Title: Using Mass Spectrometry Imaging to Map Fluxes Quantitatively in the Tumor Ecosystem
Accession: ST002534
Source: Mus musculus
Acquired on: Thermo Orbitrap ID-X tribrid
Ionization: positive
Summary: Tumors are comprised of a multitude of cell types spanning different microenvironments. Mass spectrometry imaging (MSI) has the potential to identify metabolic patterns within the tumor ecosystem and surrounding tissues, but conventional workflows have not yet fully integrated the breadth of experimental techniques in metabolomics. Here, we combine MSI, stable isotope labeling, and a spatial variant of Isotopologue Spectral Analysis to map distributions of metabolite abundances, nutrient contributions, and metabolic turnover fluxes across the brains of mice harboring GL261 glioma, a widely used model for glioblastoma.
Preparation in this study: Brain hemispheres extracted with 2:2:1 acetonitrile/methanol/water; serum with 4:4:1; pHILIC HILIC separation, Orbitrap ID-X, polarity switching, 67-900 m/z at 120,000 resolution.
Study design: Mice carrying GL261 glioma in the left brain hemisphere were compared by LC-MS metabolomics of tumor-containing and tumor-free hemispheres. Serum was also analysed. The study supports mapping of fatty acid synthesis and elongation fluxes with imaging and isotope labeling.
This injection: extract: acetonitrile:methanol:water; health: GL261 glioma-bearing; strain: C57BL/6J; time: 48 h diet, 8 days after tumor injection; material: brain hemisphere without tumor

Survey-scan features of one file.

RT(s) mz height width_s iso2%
47 782.569 5.7e6 13 19
47 788.616 5.2e6 13 14
47 810.600 5.0e6 13 20
47 763.595 4.5e6 13 18
47 806.569 4.5e6 13 -
47 834.600 2.7e6 12 18
47 786.601 2.5e6 13 5
47 785.580 1.6e6 13 14
47 809.581 1.5e6 13 -
47 84.509 1.1e6 13 -
47 758.570 1.1e6 13 87
47 813.611 1.1e6 13 21
47 832.585 1.0e6 13 -
47 773.629 9.8e5 13 -
47 771.622 9.8e5 13 -
47 775.635 9.3e5 13 56
47 737.580 8.6e5 13 13
47 770.619 8.0e5 13 -
47 774.632 7.8e5 13 -
47 427.369 6.3e5 10 -
47 837.611 5.6e5 12 16
47 768.612 5.6e5 15 -
47 84.621 5.1e5 13 -
47 173.478 4.1e5 13 -
47 794.609 3.7e5 13 -
47 795.613 3.6e5 13 69
47 818.609 3.2e5 13 -
47 792.603 3.2e5 13 -
47 81.618 3.1e5 12 -
47 820.616 3.1e5 10 -
47 817.606 3.0e5 13 -
47 819.613 2.9e5 17 -
47 816.603 2.8e5 10 -
47 821.620 2.7e5 10 46
47 748.616 2.3e5 12 -
47 798.623 2.3e5 12 27
47 791.600 2.2e5 15 -
47 203.128 2.1e5 10 -
47 86.952 2.1e5 12 -
47 744.603 1.9e5 8 -
47 427.366 1.9e5 13 -
47 90.066 1.7e5 12 -
47 570.282 1.7e5 8 -
47 464.358 1.7e5 8 -
47 87.624 1.6e5 12 -
47 84.844 1.5e5 13 -
47 89.618 1.4e5 10 -
47 774.601 1.3e5 15 -
47 743.600 1.3e5 13 -
47 113.059 1.2e5 13 -
47 796.585 1.1e5 13 -
47 84.732 1.1e5 10 -
47 702.543 1.0e5 10 -
47 744.554 9.9e4 13 -
47 81.730 9.3e4 13 -
47 780.590 8.7e4 10 -
47 718.575 8.6e4 12 -
47 87.400 8.5e4 7 -
47 814.631 8.0e4 13 -
47 90.178 7.9e4 10 -
49 732.554 1.7e6 15 12
49 772.625 8.9e5 13 -
49 769.615 6.1e5 13 -
49 746.607 4.7e5 15 -
49 767.608 3.9e5 13 -
49 706.538 3.8e5 12 -
49 173.477 2.9e5 10 -
49 793.606 2.6e5 15 -
49 352.321 2.3e5 13 -
49 749.619 2.1e5 13 51
49 746.570 1.8e5 12 29
49 734.540 1.6e5 12 -
49 782.537 1.4e5 10 -
49 806.539 1.3e5 8 -
49 790.596 1.3e5 15 -
49 336.326 1.1e5 17 -
49 742.596 1.0e5 10 -
49 780.553 1.0e5 8 -
49 267.172 9.0e4 10 -
49 472.436 8.9e4 8 -
49 87.063 8.5e4 10 -
49 830.569 8.3e4 12 -
49 763.564 8.3e4 13 -
51 432.228 1.2e5 7 -
51 367.146 9.9e4 8 -
51 741.593 8.3e4 12 -
51 354.337 8.2e4 12 -
52 415.212 3.3e6 13 3
52 432.238 1.5e6 17 4
52 731.606 5.4e5 24 18
52 729.591 4.7e5 20 -
52 318.191 1.5e5 13 -
52 119.085 1.5e5 8 -
52 377.167 1.3e5 12 -
52 479.198 1.3e5 13 -
52 226.180 9.4e4 8 -
52 291.216 7.9e4 8 -
54 203.062 8.5e5 7 -
54 113.060 5.5e5 10 -
54 247.154 4.5e5 10 -
54 309.227 2.2e5 8 -
54 228.196 1.7e5 10 -
54 217.107 1.6e5 8 -
54 219.053 1.5e5 5 -
54 406.280 1.1e5 12 -
54 279.216 9.4e4 10 -
54 264.181 8.4e4 8 -
54 214.180 8.0e4 10 -
56 309.104 2.7e6 10 2
56 219.057 2.3e6 7 -
56 251.185 5.0e5 8 -
56 473.265 3.2e5 17 -
56 360.202 2.4e5 10 -
56 331.109 2.1e5 10 -
56 259.088 1.5e5 10 -
56 221.175 1.5e5 7 -
56 275.083 1.2e5 8 -
56 281.138 1.1e5 13 -
56 333.125 1.0e5 8 -
56 297.186 8.0e4 8 -
56 415.200 7.8e4 10 -
57 448.342 4.3e5 12 8
57 426.358 3.9e5 12 -
57 349.120 3.7e5 10 -
57 309.098 3.1e5 8 -
57 301.135 3.1e5 10 -
57 526.293 2.7e5 14 -
57 502.293 1.9e5 12 -
57 485.431 1.7e5 14 -
57 253.165 1.6e5 8 -
57 568.340 1.6e5 14 -
57 367.157 1.6e5 10 -
57 571.350 1.1e5 12 -
57 529.303 1.0e5 12 -
57 167.086 9.8e4 10 -
57 428.364 9.1e4 10 -
57 237.170 8.5e4 8 -
57 424.342 7.8e4 12 -
59 193.143 7.1e6 9 -
59 117.091 1.9e6 5 -
59 203.062 1.5e6 9 -
59 193.141 8.9e5 9 -
59 175.133 4.2e5 5 -
59 117.090 3.5e5 5 -
59 209.138 3.3e5 7 -
59 400.342 3.1e5 12 -
59 210.170 2.8e5 9 -
59 525.365 2.2e5 12 -
59 268.175 1.8e5 9 -
59 215.125 1.7e5 9 -
59 258.279 1.7e5 10 -
59 135.102 1.5e5 9 -
59 482.324 1.3e5 12 -
59 412.382 9.0e4 7 -
59 547.350 8.3e4 12 -
59 480.308 8.0e4 14 -
61 496.340 1.6e6 10 7
61 522.355 6.5e5 14 8
61 524.371 5.0e5 14 10
61 499.350 4.4e5 10 9
61 122.096 3.9e5 7 -
61 300.202 2.8e5 7 -
61 544.340 2.4e5 14 -
61 247.088 1.6e5 7 -
61 203.058 1.5e5 5 -
61 398.326 1.4e5 9 -
61 508.380 8.1e4 10 -
62 239.149 6.3e6 7 -
62 92.037 6.5e5 33 -
62 283.175 6.2e5 7 -
62 256.175 6.1e5 5 -
62 372.311 2.4e5 10 -
62 79.042 1.2e5 7 -
62 177.112 1.1e5 11 -
62 370.295 9.6e4 7 -
62 511.390 9.2e4 10 -
62 506.373 8.8e4 10 -
62 509.383 8.1e4 12 -
64 195.120 1.7e6 7 -
64 151.095 2.5e5 7 -
64 171.112 1.5e5 7 -
64 81.045 1.4e5 7 -
64 133.085 1.2e5 7 -
64 144.981 9.9e4 9 42
66 114.090 3.1e5 9 -
66 115.095 8.1e4 9 -
68 212.095 1.2e6 11 -
68 146.980 1.8e5 7 -
68 123.054 1.5e5 7 -
68 235.913 1.2e5 7 -
68 127.073 1.0e5 9 -
69 104.071 1.2e5 13 -
75 114.091 7.0e5 11 -
79 114.090 9.1e4 15 -
83 123.055 2.1e6 17 -
83 92.037 6.6e5 21 -
83 114.091 2.7e5 11 -
83 92.036 1.8e5 8 -
83 81.045 1.4e5 19 -
88 92.036 1.9e5 6 -
